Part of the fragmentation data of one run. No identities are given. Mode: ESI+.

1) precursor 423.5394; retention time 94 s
377.022[100]
386.023[38]
246.924[35]
149.010[30]
227.962[30]
131.001[27]
278.975[27]
331.958[27]
393.971[27]
148.989[26]
331.223[26]
360.900[26]
385.724[26]
144.018[25]
158.080[23]
97.027[23]
307.011[23]
320.027[22]
349.975[22]
190.941[20]
376.697[20]
98.976[19]
219.029[19]
271.898[19]
285.956[19]
170.045[19]
232.906[18]
261.007[18]

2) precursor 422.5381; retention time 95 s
377.019[100]
397.030[67]
149.015[52]
307.021[52]
353.961[47]
144.039[42]
218.046[39]
148.005[35]
289.939[35]
396.980[35]
207.963[34]
313.288[33]
296.912[32]
207.048[31]
131.001[30]
313.972[30]
374.940[30]
394.432[30]
243.939[27]
265.942[27]
326.912[27]
375.953[27]
167.019[26]
224.917[26]
228.909[26]
229.900[26]
239.943[26]
246.931[26]

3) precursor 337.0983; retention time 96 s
263.007[100]
131.006[51]
117.997[40]
134.013[36]
317.033[34]
284.869[33]
212.006[31]
228.994[27]
252.022[27]
255.001[26]
149.011[25]
151.012[25]
313.061[22]
205.035[21]
237.032[20]
300.914[20]
283.010[19]
281.010[18]

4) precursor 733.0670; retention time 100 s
622.028[100]
623.038[28]
644.000[24]
377.020[22]
149.010[18]
547.164[16]
347.990[15]
640.993[15]
645.002[15]
393.967[15]
398.100[14]
540.007[14]
584.043[14]
423.015[14]
631.981[14]
130.999[13]
568.881[13]
526.398[12]
167.023[12]
602.001[12]
570.549[12]
402.717[11]
422.826[11]
352.938[11]
386.098[11]
591.438[11]
582.021[11]
83.019[10]

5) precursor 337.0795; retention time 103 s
177.005[100]
335.216[56]
131.003[48]
244.988[43]
215.930[37]
280.900[34]
105.046[32]
83.021[31]
319.290[31]
252.970[29]
152.011[27]
259.970[27]
260.815[27]
272.987[26]
317.929[26]
206.018[24]
279.098[24]
326.912[24]
263.001[23]
233.028[22]
308.974[22]
310.952[22]
149.012[21]
223.053[21]
250.953[21]
240.134[20]
273.979[20]
307.109[20]

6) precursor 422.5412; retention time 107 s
131.002[100]
377.020[61]
167.027[37]
149.012[35]
386.030[23]
415.973[22]
183.968[20]
379.746[17]
284.123[16]
361.943[16]
183.953[16]
185.044[15]
112.991[15]
290.930[14]
198.049[14]
229.982[13]
319.952[13]
413.978[12]
239.143[12]
269.943[12]
292.939[12]
415.733[12]
223.053[11]
373.240[11]
380.384[11]
312.126[11]
249.952[11]
271.931[11]

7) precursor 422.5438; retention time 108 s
377.022[100]
149.013[65]
245.940[50]
167.023[25]
331.203[20]
397.041[17]
376.463[16]
223.048[16]
284.991[16]
311.947[16]
183.206[15]
386.037[15]
212.915[15]
152.990[14]
353.954[14]
131.001[14]
140.995[14]
129.105[13]
299.030[13]
322.207[13]
341.199[13]
341.037[13]
389.030[13]
410.344[13]
415.963[13]
210.917[12]
391.957[12]
119.001[11]

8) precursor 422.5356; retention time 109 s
149.014[100]
167.020[97]
131.003[88]
125.993[68]
386.023[65]
194.015[50]
353.952[49]
376.707[47]
281.096[46]
311.143[43]
288.961[42]
234.062[41]
381.793[41]
154.028[34]
202.976[34]
249.904[34]
229.903[32]
239.042[32]
264.976[32]
284.927[31]
342.021[31]
360.231[31]
384.023[31]
229.922[30]
327.001[30]
98.972[28]
327.956[28]
331.215[28]

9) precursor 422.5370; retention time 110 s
167.021[100]
130.999[58]
149.012[53]
264.105[50]
386.026[50]
397.034[48]
377.015[46]
379.012[37]
182.018[32]
276.999[28]
413.997[28]
281.967[28]
393.969[28]
101.892[27]
243.944[25]
378.016[25]
246.920[25]
358.970[25]
360.984[25]
337.993[22]
269.936[22]
380.169[22]
183.070[21]
396.141[21]
227.963[20]
287.946[20]
376.907[20]
250.980[19]

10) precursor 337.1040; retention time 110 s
337.105[100]
263.003[16]
265.060[5]
331.225[4]
151.007[4]
273.121[4]
262.930[4]
282.028[4]
196.990[3]
247.053[3]
249.005[3]
150.046[3]
169.014[3]
226.136[3]
263.999[3]
130.992[3]
321.384[3]
275.223[3]
281.023[2]
83.023[2]
173.022[2]
297.906[2]

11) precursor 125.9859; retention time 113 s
84.959[100]
102.971[18]
81.068[11]
118.028[10]
125.984[6]
124.084[5]

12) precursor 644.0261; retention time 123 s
545.906[100]
622.026[91]
186.076[87]
302.958[82]
602.016[82]
96.044[80]
138.062[76]
592.523[76]
197.961[73]
327.702[73]
568.753[71]
125.165[69]
580.004[69]
521.036[64]
326.023[62]
376.461[56]
642.113[56]
155.085[53]
294.991[53]
553.336[53]
572.098[53]
581.214[53]
168.064[49]
214.948[49]
337.166[49]
353.969[49]
429.353[49]
558.968[49]

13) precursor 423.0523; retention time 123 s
377.021[100]
131.001[90]
376.231[50]
149.010[48]
229.921[37]
397.025[35]
386.012[33]
167.026[32]
417.972[32]
381.094[31]
192.126[29]
298.721[29]
348.021[29]
376.764[29]
413.970[28]
421.258[25]
265.945[25]
274.923[25]
289.029[25]
376.703[25]
384.851[24]
386.037[24]
253.051[23]
266.922[23]
399.032[23]
112.994[22]
376.433[22]
165.802[21]

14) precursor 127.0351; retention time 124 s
127.039[100]
84.959[26]
75.000[10]
85.965[9]
108.045[4]

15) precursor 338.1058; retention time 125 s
338.108[100]
263.004[80]
295.037[54]
151.010[40]
262.961[36]
205.042[35]
124.925[33]
235.102[32]
249.147[31]
282.983[29]
100.097[28]
149.013[27]
234.143[27]
267.036[27]
307.943[27]
185.011[24]
258.165[23]
212.986[21]
336.141[21]
197.101[20]
237.067[20]
251.041[20]
290.085[20]
310.895[19]
168.987[18]
247.044[18]
262.922[17]
332.226[17]

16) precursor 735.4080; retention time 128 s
644.012[100]
622.029[83]
377.015[77]
623.021[29]
131.002[26]
266.149[25]
643.921[25]
371.187[24]
639.867[24]
376.248[23]
621.953[23]
397.034[23]
274.149[22]
562.123[22]
599.318[21]
249.145[19]
169.104[18]
602.027[18]
636.539[17]
717.146[17]
479.960[16]
541.568[16]
338.096[16]
250.913[15]
365.221[15]
449.676[15]
645.009[15]
300.052[14]

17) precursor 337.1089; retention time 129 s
337.105[100]
263.008[13]
300.245[4]
169.015[3]
309.905[3]
195.974[3]
83.087[3]
239.049[3]
264.006[3]
266.078[3]
291.094[2]
112.990[2]
216.937[2]
131.001[2]
151.011[2]
214.949[2]
164.989[2]
167.118[2]
276.887[2]
279.957[2]
244.994[2]
320.063[2]
80.947[2]
217.080[2]
262.936[2]
202.042[2]
285.107[2]

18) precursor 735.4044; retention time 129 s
735.403[100]
622.026[97]
371.193[78]
377.019[66]
644.004[56]
149.014[29]
372.198[25]
131.002[24]
274.141[24]
641.017[20]
483.805[16]
664.369[15]
223.051[14]
365.221[14]
376.069[14]
623.042[13]
338.214[13]
513.501[12]
641.641[12]
466.877[12]
542.748[12]
204.087[11]
126.055[11]
337.231[11]
197.133[10]
602.030[10]
645.030[10]
228.910[10]

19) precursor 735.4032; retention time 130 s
644.009[100]
622.024[98]
735.402[60]
377.022[55]
371.189[38]
640.998[30]
602.022[25]
169.096[23]
645.010[22]
337.223[18]
266.151[18]
623.047[17]
141.107[16]
372.194[15]
274.146[15]
584.860[14]
372.801[14]
288.929[13]
500.499[13]
643.955[13]
149.014[13]
115.038[12]
338.234[12]
398.780[11]
530.202[11]
463.297[10]
544.040[10]
376.375[10]

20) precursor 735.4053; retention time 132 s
371.192[100]
644.019[71]
131.001[49]
622.026[45]
365.220[43]
377.013[36]
274.141[34]
169.098[31]
602.012[30]
167.021[27]
149.012[23]
379.005[21]
664.363[19]
246.917[18]
187.093[18]
692.449[18]
212.982[17]
376.966[17]
523.015[17]
691.162[17]
115.034[16]
595.731[16]
334.849[16]
519.972[16]
560.187[16]
625.890[16]
534.704[15]
714.689[15]

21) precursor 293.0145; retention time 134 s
293.018[100]
225.017[9]
219.035[8]
134.026[7]
163.118[7]
274.925[6]
248.041[5]
291.204[5]
199.094[4]
109.097[4]
168.061[4]
202.052[4]

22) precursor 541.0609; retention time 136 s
271.030[100]
156.012[42]
272.044[17]
273.026[10]
113.050[9]
157.019[9]
386.815[9]
219.998[8]
428.508[8]
391.014[7]
507.494[7]
421.042[7]
304.960[7]
446.949[7]
108.041[6]
356.188[6]
411.215[6]
436.080[6]
461.725[6]
515.207[6]
382.965[6]
475.510[6]
127.049[6]
454.210[6]
460.458[6]
115.036[6]
209.095[6]
271.124[5]

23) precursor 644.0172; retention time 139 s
644.014[100]
622.043[14]
322.921[10]
186.075[10]
204.082[10]
524.856[9]
387.235[9]
431.765[9]
403.154[8]
256.234[8]
553.442[8]
288.946[7]
144.063[7]
353.342[7]
247.143[7]
553.985[7]
159.114[6]
173.009[6]
282.948[6]
427.916[6]
447.404[6]
602.059[6]
183.017[6]
287.938[6]
464.018[6]
608.261[6]
449.920[6]
529.933[6]

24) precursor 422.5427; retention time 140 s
377.025[100]
247.935[73]
149.012[50]
376.719[42]
172.919[38]
225.087[38]
177.008[36]
243.943[35]
291.943[35]
127.994[34]
339.931[34]
131.000[32]
291.994[32]
304.932[32]
162.990[31]
167.028[30]
354.230[30]
270.932[29]
288.939[29]
348.062[29]
98.977[28]
292.042[28]
329.132[28]
236.979[25]
376.391[25]
392.724[25]
410.275[25]
155.121[24]

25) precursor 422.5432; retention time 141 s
377.018[100]
131.002[80]
167.025[42]
331.140[40]
247.936[37]
320.946[35]
169.021[29]
365.256[28]
376.740[27]
420.157[26]
368.190[24]
150.015[23]
263.089[23]
377.466[23]
379.007[23]
398.081[23]
399.029[23]
346.914[22]
376.381[22]
420.214[22]
133.008[21]
165.000[21]
210.924[21]
413.970[21]
200.993[21]
337.111[21]
405.179[21]
169.135[20]

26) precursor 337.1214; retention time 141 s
149.019[100]
335.194[63]
281.049[59]
250.001[56]
263.008[51]
307.217[47]
331.234[46]
230.992[41]
244.999[40]
169.019[38]
281.024[38]
315.068[35]
151.002[34]
284.081[34]
187.032[32]
263.040[32]
252.980[31]
287.158[31]
201.085[28]
213.143[28]
175.060[26]
238.890[26]
296.153[26]
335.148[26]
189.022[24]

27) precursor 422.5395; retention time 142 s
377.018[100]
149.011[68]
131.000[57]
397.026[39]
386.028[33]
420.136[24]
255.988[23]
355.982[23]
269.906[22]
168.981[22]
249.030[21]
385.464[21]
153.099[20]
272.935[20]
227.995[19]
323.903[19]
325.962[18]
375.656[18]
247.107[18]
377.117[18]
385.991[18]
420.969[18]
166.096[16]
283.105[16]
332.980[16]
352.012[15]
191.022[15]
86.974[14]

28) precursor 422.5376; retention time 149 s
149.012[100]
377.014[88]
247.931[63]
397.027[63]
268.014[61]
285.096[61]
283.314[39]
386.013[39]
261.106[37]
291.027[36]
352.195[36]
221.092[34]
343.012[34]
392.085[34]
130.983[32]
131.004[31]
134.999[30]
167.024[30]
393.993[30]
236.009[29]
250.941[29]
308.249[29]
173.094[27]
190.035[27]
348.037[27]
370.264[27]
248.918[26]
251.977[25]

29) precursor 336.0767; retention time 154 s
336.075[100]
149.012[55]
280.043[54]
216.038[52]
234.046[52]
235.055[43]
262.045[33]
281.022[30]
198.029[29]
127.049[25]
239.039[22]
304.081[21]
198.003[20]
203.973[20]
334.140[20]
157.021[19]
203.097[19]
314.957[19]
192.033[19]
177.017[18]
292.159[18]
139.104[17]
220.034[17]
306.308[17]
204.036[16]
237.058[16]
262.872[16]
131.003[15]

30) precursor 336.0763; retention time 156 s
280.049[100]
149.012[93]
263.007[52]
336.081[49]
304.146[44]
183.159[43]
206.088[43]
234.045[42]
216.029[40]
244.994[37]
132.079[34]
151.008[34]
199.888[34]
213.973[33]
244.036[31]
209.977[30]
255.159[30]
281.050[29]
296.977[28]
307.145[28]
314.068[28]
104.046[27]
220.018[27]
234.022[27]
277.154[27]
273.072[26]
289.068[26]
173.035[25]

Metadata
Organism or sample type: Homo sapiens
Instrument: impact
Extract: ethanol-water (9:1)
Material: feces
Method: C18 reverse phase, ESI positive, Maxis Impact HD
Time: day 0
Clinical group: healthy
Dataset: Malawi Legume Study
